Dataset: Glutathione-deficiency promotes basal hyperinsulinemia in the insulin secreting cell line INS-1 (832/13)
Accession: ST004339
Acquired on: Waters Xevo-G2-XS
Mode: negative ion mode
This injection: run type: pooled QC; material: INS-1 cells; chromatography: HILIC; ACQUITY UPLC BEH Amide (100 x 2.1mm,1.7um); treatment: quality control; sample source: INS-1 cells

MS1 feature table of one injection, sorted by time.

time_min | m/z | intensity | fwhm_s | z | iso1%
6.44 | 301.065 | 1.3e4 | 2 | 1 | 19
6.44 | 267.110 | 1.3e4 | 2 | - | -
6.44 | 239.068 | 7.8e3 | 2 | - | -
6.45 | 471.268 | 1.1e4 | 3 | - | -
6.45 | 462.133 | 8.8e3 | 4 | - | -
6.45 | 293.098 | 2.0e4 | 3 | - | -
6.45 | 214.070 | 1.2e4 | 8 | - | -
6.45 | 173.055 | 8.4e3 | 2 | - | -
6.46 | 294.082 | 7.9e4 | 3 | 1 | 11
6.46 | 531.240 | 7.8e4 | 2 | 1 | 19
6.47 | 114.018 | 3.6e4 | 3 | - | -
6.47 | 132.295 | 3.2e4 | 2 | - | -
6.47 | 448.112 | 3.1e4 | 7 | - | -
6.47 | 331.013 | 6.7e3 | 5 | - | -
6.47 | 306.078 | 6.5e3 | 10 | - | -
6.47 | 136.042 | 5.8e3 | 3 | - | -
6.47 | 309.031 | 1.1e4 | 3 | 1 | 13
6.47 | 377.059 | 8.1e3 | 2 | 1 | 24
6.47 | 306.073 | 6.3e3 | 4 | - | -
6.48 | 539.112 | 1.9e4 | 3 | 1 | 21
6.48 | 154.011 | 6.0e3 | 8 | - | -
6.48 | 191.019 | 5.2e3 | 6 | - | -
6.48 | 323.108 | 7.6e3 | 3 | - | -
6.48 | 320.984 | 5.2e3 | 3 | 1 | 22
6.50 | 562.091 | 8.9e4 | 3 | 1 | 20
6.50 | 243.061 | 8.7e4 | 2 | 1 | 10
6.50 | 136.963 | 2.0e4 | 5 | - | -
6.50 | 252.091 | 1.2e4 | 2 | - | -
6.50 | 364.119 | 3.0e4 | 2 | 1 | 15
6.50 | 572.078 | 1.5e4 | 3 | 1 | 17
6.51 | 335.076 | 1.3e4 | 3 | - | -
6.51 | 343.056 | 5.7e3 | 2 | 1 | 22
6.51 | 664.117 | 2.1e4 | 3 | 1 | 26
6.51 | 675.766 | 2.0e4 | 2 | 2 | 72
6.52 | 314.965 | 1.2e4 | 3 | 1 | 18
6.53 | 308.992 | 5.9e4 | 2 | 1 | 12
6.53 | 386.968 | 2.2e4 | 1 | - | -
6.53 | 406.114 | 1.1e4 | 4 | - | -
6.53 | 449.118 | 9.1e3 | 3 | - | -
6.53 | 274.025 | 8.0e3 | 3 | - | -
6.53 | 290.981 | 7.3e3 | 2 | - | -
6.53 | 422.110 | 6.3e3 | 3 | - | -
6.53 | 288.036 | 5.2e3 | 4 | - | -
6.54 | 275.022 | 4.2e4 | 2 | - | -
6.54 | 455.097 | 2.4e4 | 3 | 1 | 19
6.54 | 435.173 | 9.3e3 | 4 | - | -
6.56 | 256.057 | 4.4e4 | 4 | - | -
6.56 | 478.202 | 2.5e4 | 3 | 1 | 22
6.56 | 256.060 | 7.5e4 | 3 | 1 | 7
6.56 | 214.049 | 2.6e4 | 5 | - | -
6.56 | 376.455 | 1.7e4 | 4 | - | -
6.56 | 531.119 | 7.7e3 | 5 | 1 | 29
6.56 | 358.089 | 5.9e3 | 5 | - | -
6.57 | 302.099 | 2.0e4 | 2 | 1 | 12
6.57 | 248.973 | 8.7e3 | 70 | - | -
6.59 | 273.039 | 2.1e4 | 3 | - | -
6.59 | 407.164 | 8.1e3 | 3 | - | -
6.60 | 502.178 | 5.2e3 | 3 | 1 | 31
6.61 | 352.996 | 5.9e4 | 2 | 1 | 8
6.61 | 356.992 | 1.9e4 | 2 | 1 | 11
6.62 | 141.016 | 7.3e3 | 36 | - | -
6.62 | 225.098 | 1.8e4 | 3 | 1 | 14
6.62 | 212.223 | 1.2e4 | 112 | - | -
6.64 | 463.174 | 6.2e4 | 2 | 1 | 16
6.64 | 462.176 | 1.3e4 | 2 | - | -
6.64 | 321.131 | 1.1e4 | 3 | 1 | 14
6.64 | 154.948 | 5.3e3 | 3 | - | -
6.65 | 254.990 | 9.3e3 | 3 | - | -
6.65 | 280.101 | 7.7e3 | 4 | - | -
6.65 | 920.958 | 5.6e3 | 3 | 2 | 100
6.66 | 316.113 | 7.4e3 | 2 | 1 | 21
6.66 | 406.038 | 1.1e4 | 2 | 1 | 17
6.67 | 78.957 | 1.0e4 | 4 | - | -
6.68 | 218.067 | 4.5e4 | 4 | 1 | 8
6.68 | 128.034 | 2.2e4 | 5 | - | -
6.69 | 200.056 | 2.7e4 | 4 | - | -
6.69 | 391.135 | 1.8e4 | 2 | 1 | 18
6.69 | 308.417 | 1.2e4 | 3 | - | -
6.70 | 146.045 | 6.9e4 | 5 | 1 | 6
6.70 | 532.189 | 2.6e4 | 3 | 1 | 23
6.70 | 306.080 | 5.6e3 | 4 | - | -
6.71 | 233.078 | 1.3e4 | 4 | - | -
6.72 | 879.386 | 1.5e4 | 3 | 2 | 93
6.72 | 272.086 | 1.1e4 | 2 | - | -
6.72 | 225.107 | 7.5e3 | 3 | - | -
6.73 | 1144.236 | 2.9e4 | 4 | 3 | 198
6.73 | 421.157 | 1.7e4 | 3 | 1 | 19
6.73 | 428.214 | 1.4e4 | 3 | 1 | 20
6.73 | 439.156 | 1.1e4 | 3 | 1 | 19
6.74 | 386.032 | 6.8e3 | 3 | - | -
6.74 | 243.096 | 5.8e3 | 3 | - | -
6.74 | 442.155 | 5.3e3 | 3 | 1 | 27
6.75 | 405.152 | 1.3e4 | 2 | 1 | 18
6.75 | 280.105 | 1.3e4 | 3 | - | -
6.76 | 396.116 | 8.6e3 | 3 | 1 | 21
6.79 | 398.127 | 2.1e4 | 6 | 1 | 19
6.79 | 304.113 | 1.3e4 | 4 | - | -
6.79 | 240.870 | 1.3e4 | 4 | - | -
6.79 | 234.873 | 6.6e3 | 5 | - | -
6.80 | 162.892 | 5.5e3 | 5 | - | -
6.81 | 175.035 | 1.4e4 | 2 | - | -
6.81 | 238.869 | 8.9e3 | 5 | - | -
6.81 | 237.870 | 8.5e3 | 5 | - | -
6.81 | 239.870 | 5.6e3 | 5 | - | -
6.81 | 242.873 | 5.2e3 | 6 | - | -
6.82 | 225.166 | 5.3e3 | 4 | - | -
6.83 | 391.135 | 6.5e3 | 3 | - | -
6.84 | 154.946 | 2.0e4 | 14 | - | -
6.84 | 366.121 | 1.2e4 | 6 | 1 | 15
6.85 | 255.232 | 6.8e3 | 44 | - | -
6.86 | 421.075 | 1.5e4 | 4 | 1 | 18
6.86 | 436.229 | 8.9e3 | 4 | 1 | 26
6.86 | 478.182 | 6.8e3 | 2 | - | -
6.87 | 633.322 | 1.1e4 | 3 | 1 | 31
6.87 | 558.064 | 1.1e4 | 3 | 1 | 19
6.88 | 412.031 | 5.9e4 | 2 | 1 | 12
6.88 | 203.066 | 8.7e3 | 2 | - | -
6.88 | 204.051 | 8.2e3 | 5 | 1 | 13
6.88 | 306.083 | 2.7e4 | 7 | - | -
6.88 | 186.040 | 7.5e3 | 6 | - | -
6.88 | 240.870 | 5.5e3 | 4 | - | -
6.89 | 237.090 | 3.6e4 | 18 | 1 | 11
6.89 | 448.167 | 6.5e3 | 3 | - | -
6.89 | 601.277 | 5.4e3 | 3 | 2 | 55
6.89 | 343.092 | 5.4e3 | 3 | - | -
6.89 | 477.190 | 1.7e4 | 3 | - | -
6.89 | 508.144 | 6.9e3 | 3 | 1 | 27
6.90 | 693.294 | 1.5e4 | 2 | 1 | 31
6.90 | 469.164 | 1.4e4 | 3 | 1 | 21
6.90 | 458.225 | 5.5e3 | 3 | 1 | 28
6.90 | 560.257 | 5.3e3 | 3 | 1 | 26
6.92 | 232.925 | 8.7e3 | 14 | - | -
6.92 | 391.145 | 9.7e3 | 2 | - | -
6.93 | 196.993 | 1.3e4 | 14 | 1 | 14
6.93 | 429.057 | 7.9e3 | 3 | 1 | 15
6.93 | 246.071 | 7.2e3 | 3 | - | -
6.93 | 229.082 | 6.4e3 | 3 | - | -
6.93 | 94.979 | 1.2e4 | 27 | - | -
6.93 | 203.066 | 7.6e3 | 2 | - | -
6.93 | 255.232 | 6.7e3 | 7 | - | -
6.94 | 172.957 | 3.6e4 | 14 | - | -
6.94 | 462.178 | 3.5e4 | 2 | - | -
6.94 | 171.006 | 9.7e3 | 3 | - | -
6.96 | 239.017 | 2.4e4 | 3 | 1 | 9
6.97 | 219.560 | 4.8e4 | 3 | 2 | 23
6.97 | 334.126 | 2.0e4 | 2 | - | -
6.97 | 197.567 | 5.7e3 | 2 | - | -
6.97 | 292.070 | 5.3e3 | 2 | - | -
6.97 | 440.345 | 3.5e4 | 2 | 1 | 8
6.97 | 476.193 | 1.9e4 | 1 | - | -
6.97 | 396.143 | 1.3e4 | 3 | 1 | 27
6.97 | 440.516 | 7.9e3 | 2 | - | -
6.97 | 255.235 | 6.3e3 | 5 | - | -
6.97 | 325.184 | 6.1e3 | 16 | - | -
6.98 | 494.028 | 3.8e4 | 1 | 1 | 6
6.98 | 496.033 | 3.4e4 | 1 | 1 | 9
6.98 | 492.024 | 2.9e4 | 1 | - | -
6.98 | 493.027 | 1.7e4 | 1 | - | -
6.98 | 387.045 | 1.5e4 | 1 | - | -
6.98 | 291.084 | 1.3e4 | 1 | - | -
6.98 | 435.123 | 8.8e3 | 2 | - | -
6.98 | 318.048 | 6.7e3 | 1 | - | -
6.98 | 562.035 | 1.2e4 | 3 | - | -
6.99 | 252.914 | 2.1e4 | 3 | 1 | 12
6.99 | 156.926 | 1.6e4 | 3 | - | -
6.99 | 175.936 | 9.4e3 | 3 | - | -
6.99 | 782.052 | 7.9e3 | 3 | 1 | 26
7.00 | 540.288 | 4.6e4 | 2 | - | -
7.00 | 760.070 | 3.2e4 | 2 | 1 | 19
7.00 | 216.907 | 2.1e4 | 3 | - | -
7.00 | 660.002 | 2.0e4 | 3 | - | -
7.00 | 880.020 | 1.6e4 | 2 | 1 | 29
7.00 | 540.478 | 1.0e4 | 2 | 1 | 11
7.00 | 408.011 | 7.2e3 | 3 | 1 | 13
7.00 | 1081.120 | 7.0e3 | 2 | 1 | 38
7.00 | 638.021 | 8.3e4 | 2 | 1 | 14
7.00 | 79.956 | 4.3e4 | 3 | - | -
7.00 | 236.882 | 2.7e4 | 3 | - | -
7.00 | 97.612 | 1.2e4 | 2 | - | -
7.00 | 97.959 | 1.1e4 | 3 | - | -
7.01 | 661.091 | 5.1e4 | 3 | 1 | 26
7.01 | 563.124 | 7.1e4 | 3 | 1 | 20
7.02 | 168.042 | 5.8e3 | 5 | - | -
7.03 | 283.032 | 8.0e3 | 2 | - | -
7.03 | 726.024 | 3.7e4 | 3 | 1 | 19
7.04 | 482.955 | 1.1e4 | 5 | 1 | 12
7.04 | 485.106 | 1.1e4 | 3 | 1 | 22
7.04 | 727.993 | 7.4e3 | 3 | 1 | 24
7.04 | 303.035 | 3.6e4 | 3 | 2 | 25
7.04 | 806.999 | 3.3e4 | 2 | 1 | 18
7.04 | 494.046 | 2.8e4 | 3 | 1 | 12
7.04 | 1010.081 | 1.5e4 | 3 | 1 | 31
7.04 | 748.005 | 6.8e3 | 4 | 1 | 25
7.04 | 635.063 | 6.2e3 | 5 | 1 | 27
7.05 | 563.068 | 4.4e4 | 2 | 1 | 16
7.05 | 202.071 | 1.6e4 | 3 | 1 | 10
7.05 | 405.152 | 5.3e3 | 3 | 1 | 19
7.05 | 403.198 | 3.1e4 | 2 | 1 | 4
7.05 | 617.058 | 8.9e3 | 3 | 1 | 37
7.05 | 704.044 | 6.9e3 | 3 | 1 | 19
7.05 | 403.361 | 6.5e3 | 2 | - | -
7.06 | 607.812 | 8.8e4 | 3 | - | -
7.06 | 809.156 | 4.0e4 | 2 | 1 | 25
7.06 | 384.985 | 4.0e4 | 4 | 1 | 9
7.06 | 607.957 | 3.6e4 | 3 | - | -
7.06 | 606.762 | 3.4e4 | 3 | - | -
7.06 | 607.337 | 3.3e4 | 3 | - | -
7.06 | 610.869 | 1.7e4 | 4 | - | -
7.06 | 611.037 | 1.1e4 | 2 | - | -
7.06 | 300.356 | 8.8e3 | 2 | - | -
7.06 | 666.042 | 5.7e3 | 4 | 1 | 27
7.07 | 333.058 | 3.1e4 | 3 | 1 | 9
7.07 | 710.048 | 1.5e4 | 4 | 1 | 26
7.07 | 526.106 | 9.6e3 | 3 | - | -
7.07 | 837.403 | 8.2e3 | 3 | 2 | 93
7.07 | 441.973 | 1.0e4 | 3 | 1 | 22
7.07 | 954.056 | 7.6e3 | 2 | - | -
7.07 | 642.892 | 5.8e3 | 2 | - | -
7.09 | 239.173 | 4.0e4 | 2 | - | -
7.09 | 158.924 | 3.2e4 | 2 | - | -
7.09 | 240.895 | 2.2e4 | 2 | - | -
7.09 | 298.858 | 1.4e4 | 2 | - | -
7.09 | 464.952 | 1.0e4 | 2 | - | -
7.09 | 316.869 | 9.7e3 | 2 | - | -
7.09 | 220.879 | 8.2e3 | 2 | - | -
7.09 | 318.858 | 5.2e3 | 2 | - | -
7.09 | 480.964 | 6.7e4 | 3 | 1 | 12
7.09 | 260.872 | 2.1e4 | 3 | - | -
7.09 | 584.908 | 7.0e3 | 2 | - | -
7.09 | 345.011 | 6.4e3 | 3 | - | -
7.09 | 293.134 | 5.4e3 | 6 | - | -
7.10 | 421.201 | 4.9e4 | 3 | - | -
7.10 | 671.010 | 2.5e4 | 3 | 1 | 21
7.10 | 689.019 | 2.2e4 | 3 | 1 | 25
7.10 | 421.369 | 1.4e4 | 2 | - | -
7.10 | 280.022 | 5.6e3 | 3 | - | -
7.10 | 707.033 | 3.3e4 | 2 | 1 | 20
7.10 | 647.323 | 2.3e4 | 2 | - | -
7.10 | 129.018 | 2.1e4 | 3 | 1 | 6
7.10 | 173.007 | 1.9e4 | 2 | - | -
7.10 | 522.981 | 1.3e4 | 2 | 1 | 18
7.10 | 111.007 | 7.0e3 | 3 | - | -
7.10 | 85.028 | 5.3e3 | 4 | - | -
7.11 | 382.995 | 6.3e4 | 4 | 1 | 12
7.11 | 604.061 | 2.7e4 | 2 | - | -
7.11 | 323.355 | 1.9e4 | 3 | - | -
7.11 | 535.036 | 1.4e4 | 2 | 1 | 22
7.11 | 463.015 | 1.4e4 | 2 | - | -
7.11 | 584.265 | 1.3e4 | 4 | 2 | 60
7.11 | 833.752 | 5.2e3 | 3 | 3 | 119
7.12 | 401.005 | 7.3e4 | 4 | 1 | 13
7.12 | 478.986 | 9.2e3 | 3 | - | -
7.12 | 537.094 | 7.9e3 | 2 | - | -
7.12 | 1169.547 | 4.0e4 | 2 | 1 | 55
7.12 | 365.119 | 1.9e4 | 2 | 1 | 14
7.13 | 487.099 | 1.7e4 | 2 | 1 | 16
7.13 | 255.232 | 7.1e3 | 4 | 1 | 20
7.13 | 477.185 | 6.9e3 | 2 | - | -
7.13 | 316.083 | 6.2e3 | 2 | - | -
7.13 | 146.045 | 6.0e3 | 2 | - | -
7.13 | 416.027 | 5.9e3 | 2 | - | -
7.13 | 434.135 | 5.9e3 | 3 | - | -
7.13 | 569.100 | 5.4e3 | 2 | - | -
7.13 | 294.082 | 8.6e4 | 2 | 1 | 10
7.13 | 308.097 | 3.9e4 | 2 | 1 | 13
7.13 | 563.121 | 1.9e4 | 3 | 1 | 26
7.13 | 237.090 | 1.6e4 | 2 | - | -
7.13 | 406.092 | 1.5e4 | 2 | 1 | 19
7.13 | 133.013 | 1.4e4 | 3 | - | -
7.13 | 132.029 | 1.2e4 | 2 | - | -
7.13 | 538.152 | 1.1e4 | 2 | 1 | 21
7.13 | 306.078 | 9.2e3 | 2 | - | -
7.13 | 580.104 | 6.1e3 | 3 | 1 | 31
7.13 | 434.142 | 6.0e3 | 3 | - | -
7.13 | 307.113 | 5.5e3 | 3 | - | -
7.13 | 115.002 | 5.4e3 | 3 | - | -
7.14 | 624.085 | 3.2e4 | 1 | 1 | 12
7.14 | 395.130 | 1.4e4 | 2 | 1 | 16
7.14 | 378.025 | 1.3e4 | 2 | - | -
7.14 | 136.963 | 1.0e4 | 4 | - | -
7.14 | 377.063 | 9.9e3 | 2 | - | -
7.14 | 386.060 | 6.4e3 | 2 | - | -
7.14 | 604.056 | 6.0e4 | 1 | 1 | 16
7.14 | 398.014 | 4.0e4 | 2 | - | -
7.14 | 619.070 | 2.5e4 | 2 | 1 | 19
7.14 | 389.050 | 9.8e3 | 1 | - | -
7.14 | 622.065 | 8.4e3 | 2 | 1 | 21
7.15 | 585.074 | 3.6e4 | 2 | 1 | 16
7.15 | 154.027 | 2.3e4 | 3 | - | -
7.15 | 374.844 | 5.2e3 | 2 | - | -
7.15 | 98.956 | 8.6e3 | 3 | - | -
7.16 | 239.173 | 5.4e4 | 7 | - | -
7.16 | 220.879 | 1.1e4 | 2 | - | -
7.16 | 299.651 | 7.6e3 | 3 | - | -
7.16 | 254.911 | 5.6e4 | 8 | - | -
7.16 | 174.946 | 4.9e4 | 17 | - | -
7.16 | 232.925 | 9.4e3 | 3 | - | -
7.16 | 338.915 | 5.6e3 | 9 | 1 | 13
7.17 | 415.051 | 2.4e4 | 2 | - | -
7.17 | 416.844 | 2.4e4 | 3 | - | -
7.17 | 415.844 | 1.9e4 | 4 | - | -
7.17 | 474.811 | 1.8e4 | 4 | - | -
7.17 | 216.928 | 1.8e4 | 3 | - | -
7.17 | 554.777 | 1.6e4 | 3 | 1 | 10
7.17 | 418.882 | 1.4e4 | 4 | 1 | 15
7.17 | 426.817 | 1.1e4 | 3 | - | -
7.17 | 652.754 | 1.0e4 | 2 | 1 | 12
7.17 | 394.846 | 9.3e3 | 7 | 1 | 11
7.17 | 278.948 | 8.9e4 | 5 | 1 | 6
7.17 | 298.859 | 7.6e4 | 3 | 1 | 5
7.17 | 280.845 | 4.7e4 | 4 | - | -
7.17 | 198.917 | 2.1e4 | 7 | - | -
7.17 | 634.747 | 1.7e4 | 3 | - | -
7.17 | 259.020 | 1.6e4 | 2 | 1 | 7
7.17 | 376.835 | 1.3e4 | 5 | - | -
7.17 | 218.890 | 8.2e3 | 5 | - | -
7.17 | 237.901 | 7.5e3 | 8 | - | -
7.17 | 497.099 | 7.3e3 | 3 | - | -
7.17 | 358.825 | 6.3e3 | 4 | - | -
7.17 | 444.951 | 5.6e3 | 2 | - | -
7.18 | 177.176 | 2.5e4 | 3 | - | -
7.18 | 388.064 | 7.2e4 | 2 | 1 | 10
7.18 | 322.044 | 6.5e4 | 2 | - | -
7.18 | 290.088 | 4.6e4 | 2 | - | -
7.18 | 527.904 | 3.3e4 | 3 | 1 | 8
7.18 | 509.987 | 3.1e4 | 2 | 1 | 15
7.18 | 613.392 | 1.3e4 | 2 | - | -
7.18 | 156.935 | 7.4e3 | 6 | - | -
7.18 | 421.063 | 7.0e3 | 2 | - | -
7.18 | 429.927 | 6.8e3 | 2 | 1 | 13
7.18 | 569.859 | 6.0e3 | 3 | 1 | 17
7.18 | 649.830 | 6.0e3 | 3 | - | -
7.19 | 260.939 | 8.0e4 | 3 | 1 | 8
7.19 | 256.903 | 5.8e4 | 2 | - | -
7.19 | 210.027 | 4.5e4 | 3 | 1 | 5
7.19 | 318.860 | 3.5e4 | 3 | - | -
7.19 | 370.050 | 2.4e4 | 2 | 1 | 13
7.19 | 112.050 | 1.7e4 | 2 | - | -
7.19 | 192.017 | 1.6e4 | 3 | 1 | 6
7.19 | 367.970 | 1.2e4 | 3 | 1 | 13
7.19 | 271.984 | 1.1e4 | 2 | - | -
7.19 | 329.986 | 1.1e4 | 3 | - | -
7.19 | 331.951 | 1.0e4 | 3 | - | -
7.19 | 491.975 | 8.7e3 | 2 | 1 | 19
7.19 | 447.937 | 8.5e3 | 3 | 1 | 13
7.19 | 482.961 | 6.2e3 | 3 | - | -
7.19 | 349.959 | 6.0e3 | 3 | - | -
7.19 | 480.977 | 5.4e3 | 3 | - | -
7.20 | 307.150 | 7.8e3 | 5 | - | -
7.20 | 273.073 | 5.2e3 | 2 | - | -
7.21 | 347.032 | 4.7e4 | 5 | 1 | 11
7.21 | 445.052 | 1.9e4 | 2 | 1 | 11
7.21 | 540.052 | 1.7e4 | 3 | - | -
7.21 | 436.807 | 5.6e3 | 4 | - | -
7.22 | 308.098 | 5.6e4 | 2 | 1 | 11
7.22 | 188.055 | 1.9e4 | 3 | 1 | 7
7.22 | 215.114 | 1.1e4 | 3 | 1 | 11
7.22 | 264.107 | 8.7e3 | 3 | - | -
7.22 | 298.069 | 6.5e3 | 3 | 1 | 20
7.22 | 170.043 | 5.6e3 | 3 | - | -
7.23 | 335.158 | 2.4e4 | 3 | 1 | 15
7.23 | 433.134 | 1.0e4 | 3 | 1 | 17
7.23 | 380.014 | 7.8e3 | 5 | 1 | 12
7.23 | 415.989 | 6.9e3 | 3 | 1 | 15
7.23 | 603.076 | 6.5e3 | 4 | - | -
7.24 | 467.090 | 2.3e4 | 3 | 1 | 18
7.24 | 621.084 | 9.2e3 | 3 | - | -
7.24 | 317.056 | 1.9e4 | 3 | - | -
7.24 | 282.027 | 6.7e3 | 3 | - | -
7.24 | 541.041 | 5.5e3 | 3 | - | -
7.25 | 365.119 | 1.0e4 | 2 | 1 | 17
7.25 | 403.198 | 9.7e3 | 2 | - | -
7.25 | 384.982 | 6.2e3 | 5 | - | -
7.25 | 420.200 | 5.9e3 | 3 | 1 | 23
7.26 | 268.903 | 6.2e4 | 2 | - | -
7.26 | 565.288 | 2.7e4 | 2 | - | -
7.26 | 587.030 | 5.9e3 | 3 | - | -
7.26 | 565.480 | 5.4e3 | 2 | - | -
7.26 | 325.035 | 4.1e4 | 2 | 1 | 11
7.26 | 331.897 | 5.6e3 | 3 | - | -
7.28 | 796.055 | 5.8e3 | 3 | 3 | 114
7.28 | 1194.592 | 2.0e4 | 3 | 2 | 136
7.28 | 360.104 | 5.5e3 | 2 | 1 | 18
7.29 | 237.990 | 1.2e4 | 3 | - | -
7.29 | 136.963 | 1.1e4 | 21 | - | -
7.29 | 452.035 | 6.3e3 | 3 | - | -
7.30 | 548.111 | 4.0e4 | 3 | 1 | 19
7.30 | 567.125 | 1.7e4 | 3 | - | -
7.30 | 219.976 | 7.4e3 | 4 | - | -
7.30 | 646.084 | 6.3e3 | 3 | 1 | 32
7.30 | 259.970 | 5.8e3 | 4 | - | -
7.30 | 279.944 | 5.5e3 | 4 | - | -
7.30 | 140.011 | 7.9e4 | 3 | - | -
7.30 | 285.071 | 7.5e3 | 3 | - | -
7.31 | 329.029 | 4.0e4 | 3 | 1 | 11
7.31 | 247.093 | 2.1e4 | 3 | - | -
7.31 | 273.073 | 2.0e4 | 3 | - | -
7.31 | 457.157 | 7.0e3 | 3 | 1 | 22
7.31 | 427.005 | 6.9e3 | 5 | - | -
7.32 | 389.051 | 5.2e4 | 4 | 1 | 11
